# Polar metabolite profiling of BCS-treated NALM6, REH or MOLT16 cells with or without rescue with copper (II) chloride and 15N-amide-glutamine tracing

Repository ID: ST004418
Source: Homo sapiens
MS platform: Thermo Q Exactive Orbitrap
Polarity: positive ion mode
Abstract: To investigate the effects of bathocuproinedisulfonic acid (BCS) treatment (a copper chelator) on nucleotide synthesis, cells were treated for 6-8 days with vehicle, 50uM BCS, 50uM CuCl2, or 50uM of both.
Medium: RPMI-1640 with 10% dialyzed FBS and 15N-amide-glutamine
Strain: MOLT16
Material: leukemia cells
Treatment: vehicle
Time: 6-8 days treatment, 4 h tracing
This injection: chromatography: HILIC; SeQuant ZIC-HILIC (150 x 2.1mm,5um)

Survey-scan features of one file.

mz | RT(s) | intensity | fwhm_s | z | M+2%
301.052 | 514 | 2.2e5 | 20 | - | -
256.263 | 514 | 1.9e5 | 44 | - | -
680.474 | 514 | 1.7e5 | 73 | - | -
382.108 | 514 | 1.7e5 | 17 | - | -
402.113 | 514 | 1.5e5 | 19 | - | -
460.119 | 514 | 1.5e5 | 12 | - | -
292.113 | 516 | 9.4e5 | 16 | - | -
206.066 | 516 | 8.4e5 | 10 | - | -
175.072 | 516 | 7.3e5 | 12 | - | -
316.063 | 516 | 7.1e5 | 15 | - | -
206.102 | 516 | 5.2e5 | 26 | - | -
405.113 | 516 | 5.0e5 | 51 | - | -
184.024 | 516 | 4.7e5 | 12 | - | -
292.065 | 516 | 3.7e5 | 16 | - | -
456.070 | 516 | 3.4e5 | 20 | - | -
335.107 | 516 | 3.4e5 | 35 | - | -
431.093 | 516 | 3.4e5 | 71 | - | -
404.128 | 516 | 3.4e5 | 47 | - | -
369.022 | 516 | 2.7e5 | 6 | - | -
396.112 | 516 | 2.3e5 | 15 | - | -
401.067 | 516 | 2.3e5 | 16 | - | -
450.046 | 516 | 2.1e5 | 6 | - | -
334.075 | 516 | 2.0e5 | 10 | - | -
207.061 | 516 | 2.0e5 | 17 | - | -
320.108 | 516 | 2.0e5 | 44 | - | -
124.039 | 516 | 2.0e5 | 22 | - | -
328.112 | 516 | 1.9e5 | 29 | - | -
319.045 | 516 | 1.9e5 | 9 | - | -
113.023 | 516 | 1.8e5 | 17 | - | -
172.024 | 516 | 1.7e5 | 16 | - | -
423.124 | 516 | 1.6e5 | 7 | - | -
444.055 | 517 | 9.0e5 | 9 | - | -
446.052 | 517 | 8.9e5 | 10 | - | -
719.055 | 517 | 8.5e5 | 10 | - | -
336.052 | 517 | 8.3e5 | 10 | - | -
349.123 | 517 | 6.3e5 | 13 | - | -
448.049 | 517 | 6.1e5 | 9 | - | -
499.057 | 517 | 6.1e5 | 10 | - | -
340.076 | 517 | 5.9e5 | 9 | - | -
342.042 | 517 | 5.6e5 | 10 | - | -
